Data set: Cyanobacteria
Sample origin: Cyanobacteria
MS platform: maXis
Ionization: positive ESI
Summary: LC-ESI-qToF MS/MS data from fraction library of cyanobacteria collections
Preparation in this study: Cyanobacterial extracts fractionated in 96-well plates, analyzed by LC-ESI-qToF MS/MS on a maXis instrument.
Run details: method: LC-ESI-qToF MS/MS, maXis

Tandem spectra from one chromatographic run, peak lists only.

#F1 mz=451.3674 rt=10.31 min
mz <- c(203.9711, 210.1140, 221.0365, 226.9506, 243.2927, 246.1197, 266.8210, 296.2662, 296.7632, 313.1637, 315.8427, 320.8605, 358.7417, 381.0676, 381.2995, 381.3375, 382.2954, 413.2665, 414.2612, 437.3860, 448.3470, 449.2065, 449.3534, 449.4223, 449.4918, 449.7462)
intensity <- c(48, 52, 45, 70, 38, 43, 41, 38, 53, 40, 40, 41, 53, 53, 100, 38, 82, 62, 50, 52, 50, 48, 89, 41, 67, 52)

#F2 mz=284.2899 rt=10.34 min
mz <- c(245.8827, 247.1696, 261.8864, 266.2831, 267.2841)
intensity <- c(84, 85, 100, 93, 93)

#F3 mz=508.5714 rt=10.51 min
mz <- c(113.9835, 185.8892, 190.9048, 226.9552, 236.2007, 242.2887, 256.2966, 270.3152, 275.1172, 306.8956, 336.9300, 339.8443, 371.1611, 379.9545, 413.2784, 430.8353, 433.2057, 438.2327, 471.1052, 472.1166, 476.2948, 492.4491, 492.5535, 505.3431, 506.5676)
intensity <- c(57, 69, 58, 55, 64, 55, 60, 98, 57, 51, 66, 63, 60, 64, 58, 63, 69, 66, 100, 54, 78, 63, 58, 55, 58)

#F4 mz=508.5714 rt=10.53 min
mz <- c(172.1689, 226.9534, 240.1466, 256.2585, 260.8510, 285.2985, 310.8410, 350.8254, 368.8521, 371.1656, 372.0469, 373.2034, 377.2786, 396.7250, 398.8845, 435.1759, 461.8034, 487.8314, 489.7939, 499.3635, 505.3143, 505.3506, 506.5787)
intensity <- c(64, 64, 62, 62, 66, 64, 62, 77, 79, 52, 68, 91, 98, 89, 84, 62, 70, 100, 66, 70, 70, 55, 73)

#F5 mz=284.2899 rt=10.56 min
mz <- c(218.9267, 241.0388, 241.2459, 245.8834, 261.8954, 266.2892, 267.2774, 268.3099, 282.1640, 282.2342, 282.2843)
intensity <- c(88, 80, 100, 78, 92, 96, 78, 72, 72, 70, 88)

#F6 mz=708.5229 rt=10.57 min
mz <- c(200.9502, 226.9529, 234.1815, 235.1394, 252.8861, 268.1404, 273.1534, 275.1967, 284.8113, 286.1397, 404.9256, 410.9192, 425.4544, 430.9224, 432.8986, 454.7945, 480.5527, 496.2507, 496.3407, 497.3437, 498.3448, 538.4521, 573.7526, 705.4547, 705.5246, 706.2075, 706.4609, 708.5292)
intensity <- c(10, 16, 9, 9, 8, 8, 10, 8, 8, 8, 10, 9, 8, 13, 8, 8, 10, 8, 99, 37, 12, 8, 8, 16, 8, 7, 12, 100)

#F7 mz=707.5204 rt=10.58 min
mz <- c(158.9637, 183.0648, 184.8870, 211.0972, 226.9554, 268.1409, 278.1867, 306.8890, 349.2473, 376.0202, 432.9583, 437.8465, 438.7298, 457.3073, 496.3406, 496.4384, 496.7350, 497.3455, 498.3541, 510.8290, 558.5145, 579.4935, 636.4195, 660.6413, 703.6520, 704.4653, 705.4794, 705.8046)
intensity <- c(11, 5, 7, 5, 12, 6, 6, 5, 6, 8, 5, 8, 7, 5, 100, 6, 6, 45, 11, 5, 6, 5, 7, 6, 6, 5, 8, 5)

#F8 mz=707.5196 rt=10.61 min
mz <- c(133.1145, 158.9634, 165.0494, 177.0900, 184.8896, 226.9524, 227.9529, 234.1792, 234.2005, 362.9306, 392.2662, 430.9149, 452.4760, 455.4104, 472.9047, 488.8171, 496.3397, 497.3425, 498.3478, 504.7870, 597.7209, 641.1523, 665.4529, 705.1355, 705.4889, 705.6347)
intensity <- c(4, 12, 4, 5, 5, 19, 4, 7, 4, 8, 5, 8, 5, 5, 4, 5, 100, 36, 5, 5, 4, 5, 4, 6, 13, 6)

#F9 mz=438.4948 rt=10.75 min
mz <- c(194.9902, 214.2547, 226.9477, 232.1297, 252.8738, 269.9642, 282.7882, 322.7920, 322.8624, 323.8728, 329.2390, 331.3478, 340.2101, 353.9886, 357.1863, 358.1499, 369.1665, 371.1593, 372.1671, 403.9112, 411.2790, 412.8401, 416.1750, 436.1088)
intensity <- c(73, 99, 55, 64, 51, 63, 55, 52, 51, 55, 58, 79, 66, 60, 55, 73, 72, 100, 94, 60, 72, 63, 60, 54)

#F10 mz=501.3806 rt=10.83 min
mz <- c(158.9619, 184.8910, 185.8945, 226.9518, 227.0098, 228.9560, 235.1329, 237.1024, 250.8924, 252.8777, 294.9336, 295.9381, 296.8598, 313.1749, 320.8631, 362.9248, 373.3451, 388.8555, 388.9021, 430.9284, 432.8491, 441.3251, 442.3041, 468.8050, 498.5447, 498.8070, 499.3645, 499.7765)
intensity <- c(37, 7, 6, 100, 7, 6, 8, 6, 6, 7, 10, 7, 7, 7, 28, 10, 9, 15, 9, 12, 7, 6, 7, 8, 6, 12, 9, 7)

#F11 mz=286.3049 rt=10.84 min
mz <- c(53.9164, 109.1042, 113.1365, 148.9361, 158.9635, 175.9570, 180.1424, 216.9185, 218.9183, 233.7695, 242.2439, 243.8801, 261.8936, 268.3016, 283.2430, 284.1716, 284.2220, 284.2522, 284.2961, 284.7172, 286.3085)
intensity <- c(5, 4, 4, 7, 4, 5, 5, 5, 5, 4, 4, 3, 4, 5, 3, 5, 5, 4, 64, 3, 100)

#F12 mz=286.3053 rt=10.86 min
mz <- c(84.9527, 141.1823, 183.2117, 186.0025, 207.1184, 216.9248, 218.9110, 218.9463, 220.1850, 220.9417, 229.1312, 241.8820, 242.2475, 242.8798, 243.1001, 245.1151, 261.8956, 266.2873, 267.2794, 284.2961, 286.3092)
intensity <- c(4, 3, 4, 4, 3, 6, 3, 4, 3, 4, 3, 4, 3, 4, 4, 5, 4, 4, 4, 54, 100)

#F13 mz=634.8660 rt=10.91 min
mz <- c(156.9836, 158.9655, 190.9356, 214.1561, 220.9461, 221.1740, 225.8874, 226.8786, 226.9518, 226.9926, 335.2378, 362.9284, 362.9783, 363.9288, 364.9376, 380.2543, 430.9181, 431.9177, 432.9336, 433.9179, 488.8792, 498.9025, 521.1687, 535.3771, 566.8896, 595.9274, 600.5618, 631.4133)
intensity <- c(7, 25, 7, 9, 8, 7, 7, 8, 100, 9, 8, 59, 7, 15, 7, 7, 76, 15, 11, 7, 7, 39, 8, 7, 18, 9, 10, 7)

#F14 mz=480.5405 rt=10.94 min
mz <- c(147.9985, 149.9540, 174.9746, 196.8184, 242.2763, 254.1598, 256.2933, 257.2374, 263.1866, 270.3185, 279.1030, 335.2151, 335.7655, 339.1952, 344.8896, 381.2281, 404.3594, 441.3039, 462.5092, 478.1905, 478.3894)
intensity <- c(82, 83, 80, 63, 67, 80, 63, 60, 73, 68, 67, 73, 80, 68, 68, 87, 75, 48, 70, 75, 100)

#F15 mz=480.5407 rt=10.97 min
mz <- c(143.1257, 161.0760, 227.9545, 250.1850, 252.8726, 256.2986, 273.9386, 308.8109, 370.8137, 405.3239, 413.2562, 422.8887, 439.1353, 441.3077, 442.2987, 474.0971, 478.5218, 480.5479)
intensity <- c(8, 7, 6, 6, 5, 8, 6, 5, 8, 6, 5, 6, 6, 5, 6, 6, 5, 100)

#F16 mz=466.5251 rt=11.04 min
mz <- c(127.9951, 156.1286, 158.1044, 185.8887, 226.9570, 242.2864, 245.2338, 339.7957, 362.9271, 405.2366, 425.0329, 425.4597, 447.0375, 448.4442, 463.3026, 463.3643, 464.5264)
intensity <- c(60, 46, 44, 45, 26, 100, 37, 38, 45, 40, 40, 35, 36, 35, 35, 35, 29)

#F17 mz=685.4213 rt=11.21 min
mz <- c(112.1269, 158.9630, 184.8828, 226.9474, 249.1416, 292.9621, 304.2598, 353.7821, 362.9249, 379.9137, 457.3632, 465.3446, 616.9089, 660.7997, 681.2000, 683.4238, 683.5579, 683.6385, 685.4282)
intensity <- c(9, 16, 9, 12, 7, 7, 8, 7, 7, 10, 6, 7, 6, 7, 7, 6, 6, 7, 100)

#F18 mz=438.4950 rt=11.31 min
mz <- c(100.0794, 144.0278, 214.2545, 226.9542, 242.2833, 242.9241, 284.3010, 301.0619, 321.8711, 340.8980, 341.3612, 371.1545, 435.3308, 436.4677)
intensity <- c(59, 46, 75, 66, 100, 51, 46, 62, 54, 63, 53, 46, 54, 47)

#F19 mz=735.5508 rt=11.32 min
mz <- c(158.0172, 158.9655, 226.0363, 226.9514, 227.9525, 242.9303, 270.9798, 294.9387, 362.0828, 362.9225, 363.9562, 376.2429, 420.7853, 422.8701, 430.9129, 498.8995, 519.0881, 524.3705, 525.3738, 526.3735, 566.8780, 592.8249, 622.2972, 666.8129, 698.0645, 699.4641, 732.8242, 733.5406)
intensity <- c(9, 35, 9, 42, 10, 9, 7, 9, 8, 7, 8, 9, 8, 7, 31, 12, 8, 100, 18, 9, 11, 8, 7, 8, 7, 8, 9, 19)

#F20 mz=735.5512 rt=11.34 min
mz <- c(158.9626, 226.9511, 286.1456, 294.9353, 362.9244, 430.9143, 430.9708, 498.9043, 524.0738, 524.3702, 524.5159, 525.3719, 526.3796, 566.8881, 634.8696, 667.4979, 702.8557, 732.5765, 732.8005)
intensity <- c(13, 32, 6, 5, 15, 48, 4, 6, 7, 100, 6, 35, 6, 6, 5, 5, 7, 5, 4)

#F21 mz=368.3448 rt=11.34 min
mz <- c(68.0393, 135.0546, 162.9131, 182.8916, 184.8887, 185.8970, 188.9953, 258.2818, 282.3164, 283.3151, 284.3135, 308.3281, 324.3272, 326.3409, 327.0331, 327.3463, 328.3513, 329.1023, 366.3631)
intensity <- c(13, 10, 12, 11, 9, 11, 13, 10, 100, 8, 10, 18, 8, 46, 12, 18, 8, 12, 13)

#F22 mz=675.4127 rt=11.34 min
mz <- c(125.0178, 129.9889, 133.9765, 146.1163, 165.0591, 200.9515, 226.9580, 235.1296, 252.8722, 301.1719, 311.9325, 354.8435, 362.9463, 402.8086, 430.9081, 446.3017, 466.5363, 472.8122, 494.5527, 505.1207, 606.4101, 606.5146, 634.8560, 653.4245, 658.5732, 672.9420, 673.4997, 673.7167)
intensity <- c(42, 40, 51, 82, 46, 100, 66, 49, 44, 49, 51, 47, 47, 46, 52, 45, 49, 39, 44, 46, 34, 39, 39, 45, 46, 46, 47, 43)

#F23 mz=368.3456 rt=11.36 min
mz <- c(99.9043, 151.8833, 184.8878, 229.9674, 230.9887, 248.9859, 252.8701, 255.2685, 269.3083, 279.0897, 282.3170, 283.3167, 284.3177, 285.0800, 298.3057, 299.3103, 301.1745, 308.3308, 309.3395, 312.3217, 324.3241, 326.3432, 327.3457, 327.3933, 350.2660, 366.3639)
intensity <- c(9, 9, 12, 10, 7, 8, 8, 8, 8, 9, 93, 55, 8, 8, 9, 8, 10, 27, 10, 7, 16, 100, 15, 6, 10, 8)

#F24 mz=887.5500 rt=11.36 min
mz <- c(226.9519, 227.9827, 237.1119, 242.9273, 362.9329, 406.3765, 473.2202, 487.2731, 490.2741, 520.3000, 524.8361, 531.2372, 532.2457, 547.2700, 548.2456, 549.2485, 550.2354, 559.2366, 575.2620, 578.3141, 591.2614, 592.2631, 608.2573, 609.2716, 610.2732, 644.3911, 884.3774, 885.5510)
intensity <- c(30, 14, 12, 13, 32, 12, 12, 11, 14, 12, 13, 24, 15, 15, 19, 27, 15, 26, 21, 12, 65, 37, 14, 100, 26, 12, 12, 38)

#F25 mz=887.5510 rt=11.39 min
mz <- c(158.9641, 226.9535, 362.9281, 430.9122, 456.8463, 475.2042, 488.2479, 494.5793, 498.8998, 503.2405, 531.2341, 547.2686, 548.2792, 549.2444, 559.2317, 560.2423, 575.2662, 576.2687, 583.8754, 591.2614, 592.2592, 608.2682, 609.2686, 610.2693, 651.8734, 869.5668, 885.5555, 885.7571)
intensity <- c(28, 89, 27, 53, 16, 19, 16, 17, 17, 20, 21, 27, 23, 41, 17, 21, 28, 35, 20, 100, 33, 26, 88, 21, 19, 24, 65, 32)

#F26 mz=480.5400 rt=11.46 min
mz <- c(218.9230, 226.2543, 237.9763, 241.0380, 254.2892, 256.2917, 257.2591, 258.2784, 395.2306, 413.2732, 447.2606, 462.5093, 465.4918, 478.4878, 478.5361, 478.6855, 480.5461)
intensity <- c(6, 9, 8, 6, 7, 6, 6, 7, 6, 8, 7, 6, 6, 8, 8, 6, 100)

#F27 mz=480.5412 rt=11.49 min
mz <- c(158.9614, 159.9693, 184.9022, 190.9125, 226.9485, 242.9203, 243.2847, 256.2958, 270.3111, 338.3442, 350.2577, 362.1955, 371.1746, 393.0414, 400.1481, 439.1276, 441.2956, 442.2905, 463.1585, 464.5276, 477.3885, 477.4783, 478.4900, 478.7070)
intensity <- c(29, 29, 36, 40, 100, 28, 33, 47, 31, 29, 32, 32, 33, 28, 47, 34, 37, 39, 29, 39, 27, 29, 40, 42)

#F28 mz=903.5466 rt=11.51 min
mz <- c(158.9607, 226.9509, 310.2079, 362.9217, 430.9121, 498.8950, 520.2394, 537.2445, 540.2563, 565.2515, 566.8908, 575.2552, 581.2033, 606.2842, 625.2679, 626.2548, 634.8725, 649.8608, 661.3024, 702.8692, 703.8643, 770.8639, 779.7794, 838.8403, 886.5366, 899.5632, 901.6146, 903.5573)
intensity <- c(20, 88, 9, 41, 18, 15, 18, 14, 9, 28, 13, 30, 12, 18, 10, 15, 40, 10, 11, 30, 10, 24, 9, 12, 10, 10, 10, 100)

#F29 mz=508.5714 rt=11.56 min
mz <- c(197.0836, 200.9500, 227.9645, 241.0756, 242.9365, 243.9395, 252.1931, 252.8731, 253.0441, 271.3271, 275.8042, 284.3040, 308.3473, 311.9611, 333.2791, 336.7691, 346.7771, 372.1695, 381.2939, 401.2130, 438.4992, 439.1556, 441.3045, 448.2682, 502.9096, 505.5232, 505.8329, 506.5508)
intensity <- c(77, 67, 74, 70, 74, 93, 65, 67, 72, 82, 72, 75, 79, 88, 65, 75, 70, 67, 65, 77, 65, 93, 96, 72, 67, 100, 72, 95)

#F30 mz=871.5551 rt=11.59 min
mz <- c(127.1160, 136.1134, 216.8398, 226.9514, 275.1920, 336.9103, 352.7986, 362.9301, 363.9411, 365.9396, 430.9134, 431.9373, 459.2301, 495.5845, 498.8981, 516.2560, 533.2548, 534.2568, 535.2629, 566.8876, 566.9432, 592.2711, 593.2710, 594.2786, 634.8832, 758.9295, 867.5706, 867.6790)
intensity <- c(12, 10, 10, 76, 10, 15, 10, 12, 10, 10, 34, 10, 10, 12, 16, 10, 50, 28, 14, 23, 14, 56, 100, 59, 20, 10, 13, 19)

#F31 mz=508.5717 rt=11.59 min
mz <- c(164.1777, 216.9307, 226.9501, 242.2939, 254.2728, 270.3152, 284.2921, 306.9065, 318.2523, 320.0087, 345.7574, 442.3006, 466.9868, 471.1004, 483.9509, 489.4791, 492.5751, 493.5430, 505.6521, 506.5684, 508.5775)
intensity <- c(5, 4, 8, 5, 5, 5, 5, 6, 4, 5, 4, 5, 5, 5, 5, 5, 5, 6, 5, 3, 100)

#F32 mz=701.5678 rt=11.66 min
mz <- c(158.9629, 170.1581, 226.9517, 227.9556, 240.2784, 362.9238, 363.9362, 430.9148, 431.9185, 434.8755, 434.9128, 490.3835, 491.1675, 491.3904, 492.3970, 494.5699, 498.9004, 500.9107, 566.8911, 608.8837, 630.4149, 632.4930, 634.8726, 636.3607, 655.8936, 698.9970, 699.4874, 699.5851)
intensity <- c(22, 6, 71, 7, 6, 38, 5, 100, 6, 7, 6, 88, 6, 35, 11, 5, 27, 7, 23, 6, 5, 6, 9, 9, 5, 5, 10, 15)

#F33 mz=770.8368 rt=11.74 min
mz <- c(90.9839, 116.9932, 158.9684, 226.9532, 227.9563, 292.9646, 294.9404, 327.2796, 362.9256, 371.1693, 400.1825, 430.9166, 464.8936, 476.3007, 495.4498, 498.9043, 518.4418, 521.6508, 566.8905, 568.8890, 634.8685, 635.8878, 652.3193, 703.4940, 726.7417, 760.8553, 768.4394, 768.7054)
intensity <- c(7, 7, 24, 100, 8, 10, 13, 9, 24, 7, 8, 36, 7, 7, 7, 28, 8, 8, 23, 7, 13, 7, 8, 7, 8, 9, 7, 7)

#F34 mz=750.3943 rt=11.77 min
mz <- c(144.0836, 158.9650, 174.9492, 177.0537, 216.9269, 226.9546, 234.1832, 252.8652, 259.0777, 298.9155, 353.9133, 368.3267, 413.7503, 438.4686, 583.8887, 653.3395, 693.3676, 694.3550, 695.3481, 707.6088, 709.3817, 710.3875, 711.3859, 712.3953, 713.3885, 746.8585, 747.4497, 747.8600)
intensity <- c(5, 5, 5, 5, 5, 11, 5, 5, 5, 5, 5, 5, 5, 6, 5, 5, 6, 8, 5, 5, 100, 59, 46, 18, 10, 6, 5, 13)

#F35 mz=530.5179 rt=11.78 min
mz <- c(158.9654, 159.9770, 226.9507, 227.9518, 228.9465, 243.9360, 266.2754, 284.8508, 294.9422, 361.2722, 362.9614, 398.3606, 430.9164, 489.1498, 492.5805, 493.3182, 498.8864, 500.7686, 512.4247, 512.9205, 527.3314, 528.5426)
intensity <- c(22, 16, 100, 16, 18, 19, 16, 16, 19, 18, 24, 18, 19, 22, 18, 14, 17, 16, 15, 15, 20, 46)

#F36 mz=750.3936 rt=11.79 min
mz <- c(226.9509, 424.3564, 430.9032, 494.5681, 519.3412, 693.3599, 694.1512, 694.3539, 709.3766, 710.3828, 711.3787, 712.3810, 713.3870, 746.8414, 747.8200, 747.8593, 750.4024)
intensity <- c(8, 4, 6, 5, 4, 8, 5, 5, 100, 68, 57, 31, 4, 7, 6, 7, 6)

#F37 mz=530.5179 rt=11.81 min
mz <- c(158.9685, 175.0400, 226.9518, 243.2028, 250.2619, 263.2021, 284.9011, 285.1430, 294.9471, 325.0237, 352.8104, 362.9317, 373.9755, 380.7959, 392.1188, 403.2799, 404.9283, 430.9184, 431.9048, 447.8755, 454.9628, 463.3345, 488.4764, 490.9429, 496.3245, 498.9307, 516.4774, 528.5589)
intensity <- c(14, 7, 100, 9, 6, 4, 5, 4, 8, 5, 4, 7, 6, 6, 6, 4, 4, 9, 6, 5, 5, 8, 6, 5, 5, 5, 6, 8)

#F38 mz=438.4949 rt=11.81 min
mz <- c(121.0989, 214.2526, 227.9520, 231.1030, 232.8916, 242.2478, 263.1278, 273.1328, 301.1795, 313.1850, 319.1552, 321.8669, 322.8603, 362.9272, 371.1547, 373.1680, 421.2010, 436.8994)
intensity <- c(64, 55, 49, 55, 53, 88, 48, 51, 51, 71, 51, 48, 49, 58, 100, 34, 60, 51)

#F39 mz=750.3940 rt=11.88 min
mz <- c(693.3442, 709.3818, 710.3847, 711.3807, 712.3851, 713.3861)
intensity <- c(5, 100, 49, 51, 20, 6)

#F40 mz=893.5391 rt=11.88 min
mz <- c(538.2296, 539.2425, 540.2452, 541.2401, 611.2766, 615.2569)
intensity <- c(4, 100, 30, 7, 4, 8)

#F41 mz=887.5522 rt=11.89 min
mz <- c(158.9636, 226.9510, 227.9583, 362.9297, 422.8002, 430.9127, 515.2440, 531.2367, 532.2345, 533.2547, 539.2466, 548.2468, 549.2571, 550.2650, 559.2248, 570.2767, 575.2628, 591.2585, 592.2600, 593.2614, 608.2700, 609.2707, 610.2703, 825.5482, 869.5645, 885.5480, 885.6942, 887.5632)
intensity <- c(25, 72, 16, 24, 12, 17, 14, 21, 17, 11, 83, 13, 13, 12, 18, 13, 12, 57, 30, 12, 18, 66, 33, 15, 12, 33, 19, 100)

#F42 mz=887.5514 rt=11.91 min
mz <- c(158.9620, 226.9518, 362.9315, 430.9082, 447.9023, 515.8969, 531.2426, 539.2424, 547.2635, 548.2507, 549.2549, 550.2497, 566.8876, 575.2679, 591.2643, 592.2653, 593.2776, 607.3183, 608.2629, 609.2688, 610.2745, 615.2538, 702.8588, 794.6719, 825.5402, 869.5577, 884.4968, 885.5534)
intensity <- c(12, 46, 19, 38, 15, 17, 26, 100, 15, 12, 14, 14, 14, 23, 33, 43, 18, 15, 31, 62, 54, 16, 17, 13, 16, 16, 13, 69)

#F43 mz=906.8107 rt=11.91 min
mz <- c(158.9707, 226.9518, 227.0822, 227.9558, 284.3078, 362.9262, 396.4240, 397.4232, 430.9100, 498.9006, 516.2496, 537.2330, 538.2474, 539.2484, 553.2438, 555.2386, 566.8924, 582.2365, 587.2523, 629.4034, 631.2504, 634.8721, 661.3079, 702.8672, 770.8544, 903.5618, 904.5681, 904.8384)
intensity <- c(14, 100, 8, 8, 7, 16, 18, 7, 20, 21, 8, 9, 10, 10, 8, 13, 15, 7, 14, 7, 14, 22, 8, 14, 26, 11, 18, 9)

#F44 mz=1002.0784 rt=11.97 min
mz <- c(158.9622, 226.9517, 362.9286, 430.9160, 477.2951, 488.8655, 493.2914, 494.5672, 495.5712, 496.5653, 498.9004, 519.3613, 524.8277, 525.8130, 539.2458, 566.8942, 591.2618, 631.4827, 634.9686, 673.3988, 694.8504, 702.8661, 838.8857, 839.8342, 867.2032, 889.2862, 891.7095, 999.7060)
intensity <- c(7, 23, 14, 25, 7, 9, 8, 100, 29, 11, 14, 6, 7, 7, 15, 19, 8, 7, 10, 6, 8, 13, 8, 7, 9, 7, 7, 9)

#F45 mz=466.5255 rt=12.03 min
mz <- c(123.9437, 158.9737, 226.9568, 242.2810, 270.3193, 278.8645, 362.9262, 397.2830, 403.9340, 408.4668, 423.0722, 436.0869, 463.3029, 464.2373, 464.2998, 464.3940, 464.4689, 464.5178)
intensity <- c(52, 90, 51, 100, 45, 45, 74, 52, 62, 48, 52, 64, 45, 51, 57, 36, 45, 64)

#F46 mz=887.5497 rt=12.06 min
mz <- c(226.9523, 336.9398, 342.8032, 356.9419, 362.9218, 409.7845, 494.5636, 513.2068, 531.2264, 534.2278, 539.2425, 547.2593, 549.2422, 559.2174, 560.2389, 575.2668, 576.2839, 591.2602, 592.2619, 593.2594, 608.2618, 609.2653, 610.2631, 611.2840, 825.5266, 826.5306, 827.5368, 885.5530)
intensity <- c(16, 6, 6, 6, 14, 6, 7, 6, 7, 7, 100, 7, 9, 6, 6, 11, 6, 17, 7, 10, 16, 17, 22, 10, 15, 9, 6, 83)

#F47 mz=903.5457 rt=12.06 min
mz <- c(158.9657, 226.9510, 227.9520, 239.2397, 362.9242, 422.8648, 430.9102, 459.0428, 498.9002, 516.2535, 538.2573, 542.2484, 547.4750, 566.8818, 575.2610, 607.2512, 624.0941, 624.3030, 625.2614, 626.2646, 634.8747, 662.3218, 702.8603, 702.9563, 770.8592, 805.3363, 838.8320, 893.5371)
intensity <- c(14, 100, 10, 9, 24, 9, 18, 11, 14, 9, 12, 8, 8, 18, 12, 10, 10, 17, 12, 18, 13, 11, 12, 8, 38, 11, 9, 8)

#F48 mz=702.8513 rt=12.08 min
mz <- c(132.0895, 150.0561, 158.9635, 159.9724, 189.1676, 193.1577, 217.1920, 225.0226, 226.9523, 227.9538, 292.0235, 294.9421, 345.1599, 346.1725, 362.9230, 401.2241, 422.8692, 430.9125, 432.9010, 490.3941, 498.8992, 506.2528, 566.8837, 633.4423, 634.8749, 672.7506, 700.3508, 700.4631)
intensity <- c(9, 9, 44, 10, 9, 8, 8, 10, 100, 19, 8, 9, 15, 9, 31, 13, 9, 87, 9, 10, 47, 10, 23, 9, 9, 9, 9, 10)

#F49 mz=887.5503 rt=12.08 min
mz <- c(158.9598, 226.9508, 310.9243, 362.9189, 430.9082, 473.2350, 515.2554, 530.5237, 532.2561, 539.2435, 548.2404, 549.2428, 550.2476, 551.2554, 571.2790, 575.2510, 591.2526, 592.2665, 593.2648, 608.2582, 609.2675, 610.2722, 711.3883, 825.5330, 826.5309, 827.5417, 885.5504, 887.5586)
intensity <- c(17, 32, 9, 13, 13, 11, 11, 10, 14, 99, 15, 13, 22, 13, 13, 21, 27, 14, 10, 11, 49, 14, 11, 38, 11, 10, 100, 77)

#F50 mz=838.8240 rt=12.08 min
mz <- c(158.9615, 180.1376, 226.9506, 232.9129, 243.9390, 259.9381, 291.2043, 292.9663, 294.9409, 326.8673, 346.3133, 354.8996, 362.9232, 398.8476, 430.9161, 494.5879, 498.8987, 499.9048, 515.4025, 529.4775, 565.8972, 566.8909, 634.8724, 668.9616, 702.8575, 703.8723, 772.6228, 838.8332)
intensity <- c(13, 7, 100, 8, 6, 8, 7, 7, 21, 9, 6, 6, 36, 7, 34, 8, 12, 7, 8, 8, 7, 28, 25, 7, 21, 9, 7, 14)

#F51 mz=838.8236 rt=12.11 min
mz <- c(158.9635, 159.9794, 175.1216, 212.8376, 226.9517, 227.9558, 228.9556, 294.9386, 321.8597, 352.9039, 353.0871, 357.9092, 362.9268, 363.9136, 379.9031, 400.7179, 430.9119, 447.9055, 499.8943, 566.8850, 600.4709, 631.5051, 634.8741, 634.9409, 702.3870, 702.8618, 770.8426, 771.0468)
intensity <- c(16, 7, 8, 9, 100, 16, 8, 13, 7, 8, 8, 7, 12, 9, 8, 8, 29, 7, 7, 38, 8, 7, 11, 7, 8, 18, 11, 8)
